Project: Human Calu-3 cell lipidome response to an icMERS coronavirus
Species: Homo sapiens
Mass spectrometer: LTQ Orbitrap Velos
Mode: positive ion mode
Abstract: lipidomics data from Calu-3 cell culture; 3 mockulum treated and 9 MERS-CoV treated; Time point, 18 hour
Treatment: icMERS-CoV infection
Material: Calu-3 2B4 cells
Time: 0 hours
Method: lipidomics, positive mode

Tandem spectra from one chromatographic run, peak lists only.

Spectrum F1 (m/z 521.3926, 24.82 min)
productMz: [504.3990,503.4290,485.5308,465.1205,463.4167,461.5346,460.8279,459.7063,447.4460,445.4102,437.4232,433.4633,327.2425,283.2980]
y: [0.317,1.000,0.106,0.081,0.175,0.358,0.080,0.077,0.076,0.101,0.077,0.079,0.074,0.722]

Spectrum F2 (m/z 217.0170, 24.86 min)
productMz: [199.0748,198.0966,189.0856,175.9683,175.0255,173.0003,159.1277,158.0309,157.0144,154.9867,135.1206,130.9176,115.0724,111.0146]
y: [0.479,0.080,0.050,0.439,0.126,0.610,0.071,0.107,1.000,0.508,0.049,0.052,0.085,0.059]

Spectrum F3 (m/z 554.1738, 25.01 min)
productMz: [537.5243,536.4210,327.2669]
y: [1.000,0.215,0.042]

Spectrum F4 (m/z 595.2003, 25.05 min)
productMz: [578.4108,577.4382,576.6971,563.4850,559.3870,537.2391,535.4317,521.2504,513.3926,457.3390,401.0269,351.2252,339.0301,265.0141]
y: [0.329,1.000,0.239,0.135,0.253,0.695,0.277,0.179,0.219,0.172,0.252,0.143,0.172,0.235]

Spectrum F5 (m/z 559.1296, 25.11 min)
productMz: [542.5363,541.5548,540.3969,529.4067,517.3877,501.4031,499.3960,485.3275,477.2874,417.4862,411.4284,365.3614,299.1780,217.0358]
y: [0.273,1.000,0.249,0.077,0.098,0.231,0.377,0.168,0.106,0.077,0.156,0.386,0.146,0.155]

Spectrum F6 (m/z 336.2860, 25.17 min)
productMz: [319.2408,318.3563,308.3300,306.3219,300.3181,294.3136,293.1982,290.3350,277.2766,276.1833,272.2658,248.1791,238.2482,151.1106]
y: [0.499,1.000,0.108,0.113,0.110,0.205,0.083,0.097,0.084,0.236,0.080,0.076,0.079,0.080]

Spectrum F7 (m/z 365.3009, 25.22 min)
productMz: [348.3283,347.2935,337.2806,329.3651,319.3154,307.2802,306.3146,305.3024,303.2848,291.3341,277.3030,253.1435,123.1055,97.0621]
y: [0.077,1.000,0.071,0.077,0.076,0.149,0.058,0.112,0.093,0.051,0.087,0.078,0.060,0.143]

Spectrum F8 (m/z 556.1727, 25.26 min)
productMz: [547.6812,539.4555,538.4987,537.4761,513.4594,498.3851,496.4080,495.4402,471.3964,311.3306]
y: [0.209,0.477,1.000,0.121,0.106,0.084,0.052,0.042,0.041,0.086]

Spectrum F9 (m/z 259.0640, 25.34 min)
productMz: [242.0941,241.0797,218.1697,217.0934,216.2204,201.0144,199.0180,188.1463,185.1740,175.1517,159.1883,148.9998,135.0215,126.9027]
y: [0.247,1.000,0.162,0.434,0.073,0.362,0.371,0.072,0.101,0.238,0.083,0.114,0.150,0.085]

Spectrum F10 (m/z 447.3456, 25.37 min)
productMz: [431.1072,430.3596,429.3235,411.2517,391.2610,389.3233,387.1560,361.7878,307.2082,289.1047,149.0272,141.0317,99.1182,85.1150]
y: [0.660,0.355,0.888,0.105,0.110,0.174,0.159,0.109,0.458,1.000,0.124,0.632,0.150,0.198]

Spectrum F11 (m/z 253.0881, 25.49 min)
productMz: [235.2149,217.2135,211.0008,207.2207,196.1406,194.9627,193.0368,169.1366,153.1689,151.1594,138.1027,137.0875,123.0610,58.9610]
y: [1.000,0.094,0.533,0.137,0.224,0.460,0.358,0.072,0.094,0.105,0.131,0.089,0.084,0.143]

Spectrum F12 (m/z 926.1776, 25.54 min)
productMz: [909.0794,570.1697,552.1666,339.9849]
y: [0.124,0.249,1.000,0.129]

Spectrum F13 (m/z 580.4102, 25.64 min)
productMz: [563.4147,562.3885,525.2773,524.4286,522.3068,520.3397,497.3521,496.3607,495.3313,478.3773,395.3113]
y: [0.153,0.550,0.057,0.185,0.044,0.059,0.103,1.000,0.047,0.049,0.057]

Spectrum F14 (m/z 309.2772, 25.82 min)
productMz: [309.2754,291.2668,207.1741,183.1378,165.1635,165.1273,151.1483,141.0909,137.1323,123.1164,113.0594,109.1009,97.1008,95.0850]
y: [1.000,0.454,0.275,0.535,0.319,0.289,0.327,0.427,0.752,0.631,0.502,0.776,0.348,0.676]

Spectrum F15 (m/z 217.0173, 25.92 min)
productMz: [199.1546,176.0496,174.9841,173.0726,161.1786,158.0455,157.0002,155.0687]
y: [0.438,0.191,0.073,0.439,0.047,0.069,1.000,0.411]

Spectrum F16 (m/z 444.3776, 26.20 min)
productMz: [428.1122,427.2997,426.3894,408.3575,400.7489,385.3089,384.2602,371.2955,365.4212,341.1510,325.3614,323.2490,311.3492,176.9886]
y: [0.087,0.456,0.632,0.083,0.086,0.099,0.092,0.066,0.065,0.093,0.062,0.099,1.000,0.313]

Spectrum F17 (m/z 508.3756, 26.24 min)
productMz: [491.4190,490.5645,489.6790,473.4758,451.1152,450.1614,449.4008,448.3371,445.1993,421.3429,327.2856,240.1074,184.0418,180.9148]
y: [0.305,1.000,0.164,0.148,0.234,0.318,0.174,0.155,0.169,0.198,0.411,0.436,0.177,0.316]

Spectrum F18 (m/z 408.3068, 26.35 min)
productMz: [406.2773,391.3409,390.2842,363.2593,362.2625,348.3198,327.1966,266.1291,250.1118,249.1036,248.1314,222.1870,221.0988,220.1041]
y: [0.135,0.194,0.285,0.094,0.581,0.126,0.234,0.566,1.000,0.240,0.079,0.126,0.666,0.134]

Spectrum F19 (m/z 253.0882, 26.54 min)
productMz: [236.2021,235.1333,211.0370,207.2250,197.2039,196.2494,195.0772,194.1455,193.0379,175.0873,168.9830,151.1320,138.1467,59.0530]
y: [0.121,1.000,0.522,0.114,0.066,0.269,0.689,0.075,0.452,0.070,0.139,0.094,0.088,0.252]

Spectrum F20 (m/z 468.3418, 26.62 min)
productMz: [450.3235,394.2973,393.2948,314.3319,313.3290,312.3255,296.3216,295.3183,294.3151]
y: [0.333,0.167,0.057,0.422,0.172,0.184,1.000,0.528,0.591]

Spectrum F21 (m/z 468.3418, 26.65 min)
productMz: [450.3599,449.3846,425.3268,314.3435,313.3527,312.3389]
y: [1.000,0.259,0.082,0.117,0.080,0.060]

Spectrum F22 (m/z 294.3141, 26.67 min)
productMz: [278.1906,277.1593,276.2004,266.2509,259.2915,252.2150,241.1348,235.1168,234.1466,221.1162,191.1028,178.0819,138.1382,123.0768]
y: [0.088,0.696,1.000,0.128,0.092,0.107,0.079,0.137,0.094,0.158,0.080,0.089,0.089,0.089]

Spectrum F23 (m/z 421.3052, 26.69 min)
productMz: [404.3011,403.3883,385.4746,363.1279,361.4386,293.3209,277.2623,193.0494,179.1688,155.0529]
y: [0.094,1.000,0.069,0.101,0.101,0.050,0.046,0.053,0.048,0.049]

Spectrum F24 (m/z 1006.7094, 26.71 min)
productMz: [989.7286,988.7080,971.6334,659.5375,645.5546,641.4779,627.5214,623.5221,529.3470,351.2245,295.1482,291.1960,277.1534,273.0904]
y: [0.532,0.285,0.274,0.332,0.396,0.440,0.302,0.408,0.283,0.688,0.769,0.614,1.000,0.446]

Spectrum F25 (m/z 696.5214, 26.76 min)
productMz: [679.5669,678.5557,638.2787,599.6821,228.1325,227.1704,171.0372]
y: [0.210,0.090,0.051,0.080,0.045,1.000,0.525]

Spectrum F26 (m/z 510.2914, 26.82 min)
productMz: [510.2923,467.2503,449.2395,184.0731,167.9796,104.1067]
y: [1.000,0.032,0.786,0.080,0.299,0.535]

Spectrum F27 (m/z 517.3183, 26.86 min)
productMz: [500.2970,499.2939,481.4748,471.3020,460.0952,459.3602,457.2607,439.2637,433.0013,431.7485,345.4113,323.1247,321.0670,256.8083]
y: [0.230,1.000,0.107,0.110,0.094,0.218,0.178,0.104,0.087,0.141,0.109,0.287,0.224,0.094]

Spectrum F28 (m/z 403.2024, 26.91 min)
productMz: [385.3211,384.4148,348.0868,347.1293,290.9793,283.2137]
y: [0.152,0.053,0.050,1.000,0.067,0.091]

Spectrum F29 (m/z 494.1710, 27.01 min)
productMz: [477.3740,476.3536,475.3948,474.7729,457.2134,451.3341,436.4582,434.2427,412.1644,409.1418,390.2240,340.3593,339.3555,338.3516]
y: [0.064,1.000,0.986,0.066,0.046,0.062,0.070,0.119,0.055,0.165,0.055,0.078,0.275,0.114]

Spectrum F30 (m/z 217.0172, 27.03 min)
productMz: [198.9895,189.0974,181.1709,176.0174,175.0372,173.0675,158.0170,156.9969,155.0425,114.1310,111.1349]
y: [0.433,0.076,0.042,0.167,0.323,0.580,0.106,1.000,0.577,0.041,0.053]

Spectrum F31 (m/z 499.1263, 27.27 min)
productMz: [490.4514,482.5001,481.3811,480.5394,455.5078,454.8208,441.2162,439.0869,411.3838,367.2817,317.3241,297.2948,271.1021,205.1013]
y: [0.116,0.505,1.000,0.551,0.139,0.180,0.274,0.456,0.214,0.159,0.106,0.130,0.133,0.104]

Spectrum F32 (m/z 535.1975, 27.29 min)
productMz: [526.9745,518.5399,517.4955,516.5549,506.3731,499.4502,492.2986,491.2840,478.1696,477.2088,475.2715,471.5649,453.1632,450.9281]
y: [0.302,0.344,1.000,0.401,0.178,0.362,0.172,0.276,0.201,0.540,0.719,0.171,0.246,0.409]

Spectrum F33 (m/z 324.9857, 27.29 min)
productMz: [324.9862,307.2997,289.2881,265.9872,264.9864,212.1067,123.1164,111.1166,109.1010,97.1008,95.0851]
y: [1.000,0.006,0.006,0.008,0.008,0.005,0.007,0.008,0.011,0.006,0.006]

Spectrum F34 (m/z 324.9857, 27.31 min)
productMz: [308.2553,307.2738,306.3637,289.2674,267.2187,265.0847,249.2850,212.2090,205.1311,191.1996,149.1248,123.0334,111.0388,97.0659]
y: [0.067,1.000,0.209,0.422,0.080,0.161,0.071,0.075,0.076,0.100,0.097,0.114,0.081,0.094]

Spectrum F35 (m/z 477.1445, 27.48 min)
productMz: [460.5021,459.4623,458.4591,442.3807,441.4811,432.8663,431.4799,419.4418,418.4556,417.3561,403.2928,393.1445,392.1021,377.4433]
y: [0.412,1.000,0.256,0.114,0.140,0.047,0.050,0.144,0.138,0.260,0.099,0.072,0.048,0.093]

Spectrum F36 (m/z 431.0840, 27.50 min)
productMz: [413.3649,404.2059,403.4374,373.1450,371.1807,361.0880,343.0394,342.1614,341.0533,320.9494,318.9359,312.3426,311.3466,209.0853]
y: [0.412,0.063,0.111,0.088,0.095,0.103,1.000,0.184,0.152,0.477,0.227,0.234,0.851,0.078]

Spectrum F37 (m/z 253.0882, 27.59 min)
productMz: [236.2430,235.1519,217.2343,210.9492,207.1593,197.1258,196.1321,194.9574,193.1114,179.1286,168.9741,138.1498,111.0262,58.9978]
y: [0.124,1.000,0.204,0.688,0.182,0.077,0.281,0.559,0.485,0.101,0.079,0.097,0.105,0.215]

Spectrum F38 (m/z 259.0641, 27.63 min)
productMz: [259.0647,223.8622,217.0181,165.8565,156.9609,145.9397,114.9133]
y: [1.000,0.012,0.071,0.015,0.055,0.010,0.038]

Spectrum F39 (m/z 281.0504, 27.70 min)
productMz: [281.0508,265.0186,264.2379,263.2348,245.2266,137.1326,123.1167,111.1159,109.1009,104.9922,95.0850]
y: [1.000,0.009,0.007,0.012,0.012,0.006,0.006,0.006,0.010,0.019,0.013]

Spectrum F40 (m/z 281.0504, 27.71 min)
productMz: [264.2823,263.1865,246.2162,245.2164,239.0964,235.2663,223.1862,221.1775,207.0752,193.1347,137.1249,123.1045,109.1220,97.0820]
y: [0.195,1.000,0.078,0.245,0.080,0.077,0.065,0.130,0.060,0.071,0.073,0.093,0.057,0.056]

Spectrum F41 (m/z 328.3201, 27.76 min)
productMz: [328.3228,311.2942,310.3103,300.3276,298.3102,280.2979,226.8866,212.2372,184.2061,156.1744,123.1166,109.1010,97.1007,95.0852]
y: [1.000,0.221,0.165,0.022,0.166,0.017,0.021,0.124,0.021,0.112,0.020,0.031,0.027,0.053]

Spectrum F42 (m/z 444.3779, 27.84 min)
productMz: [427.3321,426.4010,399.3871,388.2373,386.3439,385.3022,384.0326,363.0969,359.9293,359.1349,352.3905,325.3495,311.2870,300.3631]
y: [0.191,1.000,0.044,0.089,0.145,0.067,0.136,0.049,0.055,0.080,0.049,0.089,0.126,0.491]

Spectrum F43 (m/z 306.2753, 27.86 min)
productMz: [289.1905,288.2229,265.0107,264.2489,250.2910,247.1860,225.2555,221.2097,204.1939,180.1199,162.0623,138.0431,137.1241,111.0959]
y: [0.434,1.000,0.179,0.103,0.170,0.085,0.071,0.069,0.096,0.083,0.083,0.070,0.090,0.069]

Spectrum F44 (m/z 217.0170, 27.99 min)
productMz: [200.0770,199.1060,176.0091,175.1338,173.0366,157.8914,157.0114,155.0125,121.0369,115.0418,114.0416]
y: [0.056,0.429,0.083,0.103,0.402,0.065,1.000,0.337,0.045,0.043,0.046]

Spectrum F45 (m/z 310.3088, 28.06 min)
productMz: [293.2363,292.2092,275.3330,274.3212,254.1369,251.1850,250.1846,226.2886,224.8883,198.2424,135.0931,109.1105,97.0253,95.0351]
y: [0.465,1.000,0.156,0.082,0.143,0.123,0.188,0.086,0.143,0.104,0.152,0.150,0.138,0.090]

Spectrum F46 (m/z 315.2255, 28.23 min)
productMz: [298.2134,297.2938,296.3477,284.9569,283.2431,274.0563,273.0510,269.0233,255.1148,241.1880,231.2079,187.0964,128.9382,117.0215]
y: [0.096,1.000,0.428,0.162,0.097,0.088,0.161,0.196,0.219,0.116,0.086,0.136,0.088,0.352]

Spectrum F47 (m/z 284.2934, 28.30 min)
productMz: [284.2974,267.2734,266.2192,249.3043,248.3100,242.2305,227.0522,226.0940,224.1429,197.1224,181.0948,151.9681,123.0858,115.1165]
y: [0.692,0.481,1.000,0.169,0.195,0.133,0.079,0.051,0.098,0.044,0.042,0.042,0.045,0.042]

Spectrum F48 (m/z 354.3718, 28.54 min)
productMz: [337.2772,336.3338,319.3681,312.3285,309.3394,266.9664,175.0843,103.0304]
y: [0.367,1.000,0.088,0.051,0.056,0.073,0.463,0.840]

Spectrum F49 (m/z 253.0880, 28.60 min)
productMz: [236.2360,235.1363,217.1763,210.9911,207.2076,197.1435,196.1775,195.0107,193.0096,175.1005,169.0055,151.0277,138.0383,59.0201]
y: [0.068,1.000,0.223,0.691,0.121,0.096,0.300,0.483,0.558,0.086,0.078,0.078,0.098,0.264]

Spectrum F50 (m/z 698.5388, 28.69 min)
productMz: [681.6432,680.6981,663.5385,642.3605,640.4618,600.5638,508.4087,452.3230,443.3738,311.3446]
y: [1.000,0.178,0.076,0.335,0.042,0.088,0.089,0.051,0.046,0.472]

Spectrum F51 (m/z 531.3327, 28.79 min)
productMz: [522.7584,514.4471,513.6204,512.9037,495.3057,489.4175,475.3902,473.4764,472.8142,471.5020,457.4279,446.5042,443.3844,361.4120]
y: [0.282,0.286,1.000,0.119,0.196,0.129,0.983,0.181,0.105,0.130,0.151,0.201,0.170,0.115]

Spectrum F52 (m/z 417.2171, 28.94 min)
productMz: [399.3085,375.2120,363.2495,361.1775,319.2087,305.1746]
y: [0.191,0.128,0.146,1.000,0.076,0.069]

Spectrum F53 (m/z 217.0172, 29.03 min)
productMz: [199.0562,176.0007,175.0663,173.1599,161.1062,158.0091,156.9912,155.0894,111.0751]
y: [0.461,0.238,0.155,0.550,0.050,0.082,1.000,0.438,0.042]

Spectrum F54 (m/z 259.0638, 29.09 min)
productMz: [242.0894,241.0621,240.0835,238.1673,231.2316,230.1320,223.2612,217.0180,199.0728,195.0651,189.0945,175.0717,156.8600,135.0284]
y: [0.330,1.000,0.245,0.190,0.229,0.232,0.278,0.600,0.319,0.210,0.281,0.230,0.368,0.313]

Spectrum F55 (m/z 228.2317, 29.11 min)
productMz: [211.0835,210.1624,193.1366,192.1009,186.9486,186.0890,170.1807,168.0024,152.0218,128.1051,126.1652,124.1352,123.0032,114.1459]
y: [0.807,0.893,0.575,0.350,0.207,0.712,0.575,0.571,0.165,1.000,0.106,0.111,0.267,0.248]

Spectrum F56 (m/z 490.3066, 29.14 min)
productMz: [473.2404,472.5061,471.7304,455.4987,454.4316,433.1959,432.1199,430.9787,429.6871,427.4447,405.1271,403.1465,271.2756,179.1463]
y: [0.926,1.000,0.099,0.133,0.131,0.077,0.241,0.229,0.108,0.082,0.279,0.089,0.079,0.115]

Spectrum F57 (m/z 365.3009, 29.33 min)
productMz: [348.3028,347.3078,323.3555,309.2310,307.2323,305.2718,297.2067,291.2324,282.9453,277.2187,245.2420,151.1791,123.0343,97.0229]
y: [0.166,1.000,0.100,0.058,0.244,0.159,0.171,0.092,0.075,0.156,0.074,0.059,0.108,0.072]

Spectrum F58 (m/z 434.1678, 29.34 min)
productMz: [237.0792,163.0605,128.9535,98.9837]
y: [1.000,0.130,0.062,0.075]

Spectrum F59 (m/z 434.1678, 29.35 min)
productMz: [416.9626,415.4012,385.1176,237.0622]
y: [0.384,0.045,1.000,0.324]

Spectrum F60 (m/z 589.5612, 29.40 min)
productMz: [580.9598,573.4854,572.4579,571.4293,532.2407,531.3292,530.4440,529.3193,505.1312,504.0574,502.9579,400.0689,311.2491,306.3229]
y: [0.183,0.492,0.719,0.704,0.128,0.303,0.184,0.389,0.213,0.166,0.250,0.141,0.251,1.000]

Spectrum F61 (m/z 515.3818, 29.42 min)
productMz: [506.5166,498.3125,497.4182,479.2244,474.7963,459.4940,457.7815,456.8338,455.3430,433.2741,430.0996,413.3028,401.3486,383.2956]
y: [0.101,0.414,1.000,0.111,0.082,0.116,0.091,0.257,0.355,0.101,0.145,0.185,0.086,0.093]

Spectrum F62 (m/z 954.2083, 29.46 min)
productMz: [747.4877,352.7928,340.0038,195.1734,187.1460,177.1631,121.1010,95.0853]
y: [0.091,0.046,1.000,0.084,0.048,0.127,0.058,0.043]

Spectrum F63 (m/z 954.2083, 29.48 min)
productMz: [937.2305,869.5067,834.6899,598.2372,580.2410,340.0483]
y: [0.052,0.042,0.059,0.223,1.000,0.102]

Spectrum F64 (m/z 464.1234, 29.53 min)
productMz: [353.1524,309.7153,309.3342,245.2550,177.1850,169.0521,151.1492,128.9530,124.9374,123.1167,121.1011,109.1006,96.0512]
y: [0.343,0.392,0.962,0.467,0.394,0.336,0.505,1.000,0.598,0.631,0.535,0.957,0.327]

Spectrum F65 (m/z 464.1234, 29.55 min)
productMz: [447.2795,446.4465,445.4990,428.4954,427.4811,405.4742,404.3933,403.3465,375.3481,337.3507,335.3184,293.2785,251.2142,209.1029]
y: [0.439,1.000,0.771,0.108,0.146,0.136,0.249,0.124,0.097,0.103,0.093,0.115,0.122,0.116]

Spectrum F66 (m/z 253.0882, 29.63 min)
productMz: [236.2195,235.1117,217.1491,210.9793,207.1562,196.1818,195.0437,192.9727,179.1995,177.0116,169.0351,151.0728,138.1574,59.0360]
y: [0.156,1.000,0.149,0.576,0.099,0.201,0.381,0.450,0.074,0.054,0.074,0.073,0.129,0.178]

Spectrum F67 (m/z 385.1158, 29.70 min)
productMz: [367.3335,366.3699,356.3760,324.3255,299.0611,281.0511,237.0794,181.0704,163.0603,149.0445]
y: [0.052,0.050,0.042,0.110,0.117,0.261,0.044,0.121,1.000,0.078]

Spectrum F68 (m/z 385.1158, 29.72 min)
productMz: [368.4190,367.3604,343.2890,329.3161,325.3129,324.3952,311.3186,300.2884,281.0640,259.2530,255.2386,253.2576,181.1227,163.0213]
y: [0.068,0.612,0.059,0.053,0.068,0.125,0.063,0.077,0.079,0.042,0.083,0.046,0.053,1.000]

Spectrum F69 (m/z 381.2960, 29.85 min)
productMz: [364.3633,363.3272,345.3575,337.3036,325.3632,321.2588,315.2816,297.1859,293.3230,269.2119,193.2398,165.1456,151.1198,123.1060]
y: [0.092,1.000,0.151,0.052,0.076,0.137,0.097,0.063,0.058,0.065,0.075,0.051,0.077,0.051]

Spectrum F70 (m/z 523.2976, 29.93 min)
productMz: [505.4459,401.2905,400.4222,325.2143,309.2206,221.1424,193.1173,116.9824]
y: [0.119,1.000,0.044,0.511,0.098,0.135,0.116,0.193]

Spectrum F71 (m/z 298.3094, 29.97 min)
productMz: [298.3057,289.7131,281.2354,280.1976,263.2234,262.2630,256.1552,252.1837,251.0919,240.1030,239.2115,238.2506,200.2409,166.1935]
y: [1.000,0.056,0.624,0.970,0.189,0.075,0.075,0.064,0.057,0.105,0.161,0.080,0.060,0.053]

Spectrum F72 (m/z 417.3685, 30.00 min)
productMz: [417.3627,400.2925,399.2776,389.2005,381.3263,362.1400,361.2568,359.2614,357.0849,333.0273,331.8882,303.2291,240.9494,191.1806]
y: [1.000,0.103,0.383,0.069,0.043,0.041,0.196,0.047,0.050,0.031,0.037,0.033,0.027,0.042]

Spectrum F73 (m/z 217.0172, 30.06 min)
productMz: [199.0609,189.2256,176.0131,175.0950,173.0263,158.0056,157.0444,155.0849,129.0338,115.0730,114.0978,111.0362]
y: [0.489,0.042,0.141,0.093,0.372,0.112,1.000,0.335,0.059,0.053,0.055,0.041]

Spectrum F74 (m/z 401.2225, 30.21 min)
productMz: [383.3242,365.2978,346.2006,345.1716,341.1726,311.3331]
y: [0.177,0.042,0.066,1.000,0.049,0.058]

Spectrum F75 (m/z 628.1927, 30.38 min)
productMz: [611.3941,610.4788,609.6094,592.9956,586.9863,569.5975,568.3720,543.0834,445.1344,371.1314,355.0553,342.3558,341.3452,222.9870]
y: [0.570,0.490,0.309,0.310,0.110,0.201,0.220,0.366,0.462,1.000,0.272,0.190,0.385,0.467]

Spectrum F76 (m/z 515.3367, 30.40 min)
productMz: [498.4634,497.5291,496.7277,480.3773,479.2840,469.3776,458.7779,457.4313,456.6563,455.4174,441.2953,433.0470,429.9041,403.3503]
y: [0.518,1.000,0.169,0.092,0.097,0.091,0.112,0.214,0.146,0.158,0.098,0.083,0.322,0.081]

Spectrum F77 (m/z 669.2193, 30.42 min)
productMz: [652.3973,651.5438,650.7480,647.6442,639.2849,633.4012,611.1083,609.1965,587.4450,583.8380,571.6508,568.8698,481.3003,295.3114]
y: [0.893,1.000,0.551,0.305,0.551,0.266,0.350,0.459,0.334,0.474,0.301,0.243,0.314,0.493]

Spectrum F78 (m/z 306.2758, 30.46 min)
productMz: [289.0537,288.1566,279.1797,278.2004,270.0907,264.0110,260.2874,251.1264,248.1009,210.1018,208.0680,183.0172,180.0460,165.0552]
y: [0.233,1.000,0.198,0.140,0.160,0.178,0.196,0.148,0.125,0.124,0.241,0.128,0.235,0.173]

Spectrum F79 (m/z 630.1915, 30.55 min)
productMz: [621.0811,612.5163,611.5986,595.2335,588.4203,586.8785,586.0400,572.5980,571.6102,570.3362,546.2252,545.1972,373.1531,370.8764]
y: [0.235,1.000,0.524,0.208,0.230,0.303,0.244,0.337,0.249,0.381,0.274,0.315,0.442,0.199]

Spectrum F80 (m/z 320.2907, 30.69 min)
productMz: [310.8747,303.1517,302.3610,301.3117,290.2183,279.2383,276.3239,274.2425,260.3019,239.1098,201.1839,180.0578,128.9458,123.1034]
y: [0.182,0.859,1.000,0.246,0.174,0.167,0.199,0.222,0.218,0.690,0.203,0.136,0.219,0.162]

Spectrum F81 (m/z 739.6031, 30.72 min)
productMz: [724.6854,722.5741,721.6819,703.6255,696.1697,681.6263,680.6868,679.4341,677.2321,665.6057,655.2881,654.4081,641.7341,588.0809]
y: [0.424,0.703,1.000,0.326,0.349,0.960,0.579,0.453,0.356,0.548,0.590,0.537,0.928,0.461]

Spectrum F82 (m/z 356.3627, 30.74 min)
productMz: [339.3541,338.4210,315.2313,312.2391,310.2632,297.1626,295.3145,287.1184,286.0281,285.1576,270.9879,269.0884,267.9906,267.0040]
y: [0.317,1.000,0.055,0.074,0.130,0.090,0.129,0.053,0.099,0.064,0.070,0.162,0.254,0.092]

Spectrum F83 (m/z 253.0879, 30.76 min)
productMz: [236.1801,235.1916,217.2194,211.0025,207.2023,197.0874,196.2107,195.1027,192.9865,177.0643,175.1289,168.9505,138.1046,59.0772]
y: [0.175,1.000,0.096,0.651,0.070,0.052,0.168,0.518,0.383,0.057,0.087,0.053,0.057,0.178]

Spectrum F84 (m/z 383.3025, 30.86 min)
productMz: [383.3005,355.3762,354.3720,332.7649,327.0789,323.2260,275.8116,248.1169,220.0148,212.8783,167.0105,116.0266,116.0210]
y: [1.000,0.223,0.161,0.021,0.056,0.037,0.023,0.020,0.019,0.018,0.021,0.019,0.017]

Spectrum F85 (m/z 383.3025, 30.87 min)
productMz: [366.3172,365.3235,355.4018,347.3672,341.2442,337.3776,325.3431,324.3049,323.2973,309.3311,301.3452,295.1761,251.1815,177.1464]
y: [0.104,1.000,0.662,0.140,0.089,0.075,0.154,0.106,0.618,0.129,0.081,0.116,0.083,0.081]

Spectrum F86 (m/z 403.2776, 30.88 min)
productMz: [403.2787,329.2422,137.0183]
y: [0.124,1.000,0.223]

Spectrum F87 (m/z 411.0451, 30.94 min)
productMz: [393.1794,392.2975,329.1747,216.9300]
y: [0.106,0.043,0.177,1.000]

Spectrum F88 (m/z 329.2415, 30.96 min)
productMz: [312.2592,311.2310,299.3070,298.3372,269.1743,268.3313,255.0902,252.9897,250.9251,197.1046,195.0410,183.1593,175.0006,137.0612]
y: [0.153,1.000,0.164,0.207,0.241,0.132,0.506,0.914,0.576,0.160,0.122,0.106,0.153,0.106]

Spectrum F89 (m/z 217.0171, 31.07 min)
productMz: [199.1179,198.1352,176.0154,175.0759,173.0406,158.0651,157.0021,155.0598,115.0011]
y: [0.460,0.050,0.112,0.055,0.359,0.071,1.000,0.374,0.053]

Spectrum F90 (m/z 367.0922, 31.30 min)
productMz: [350.2667,349.2610,348.3408,340.0428,331.2582,324.9726,321.3304,310.3391,308.9619,307.2355,296.2649,293.2367,279.1758,254.2780]
y: [0.059,1.000,0.109,0.307,0.087,0.088,0.073,0.074,0.756,0.219,0.059,0.106,0.092,0.070]

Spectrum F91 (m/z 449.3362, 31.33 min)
productMz: [432.4002,431.3480,413.4221,408.3059,407.4014,393.2944,391.2951,390.1964,389.1946,375.2914,364.9972,361.3312,347.3719,309.1476]
y: [0.140,1.000,0.106,0.084,0.046,0.085,0.181,0.068,0.151,0.057,0.076,0.092,0.057,0.056]
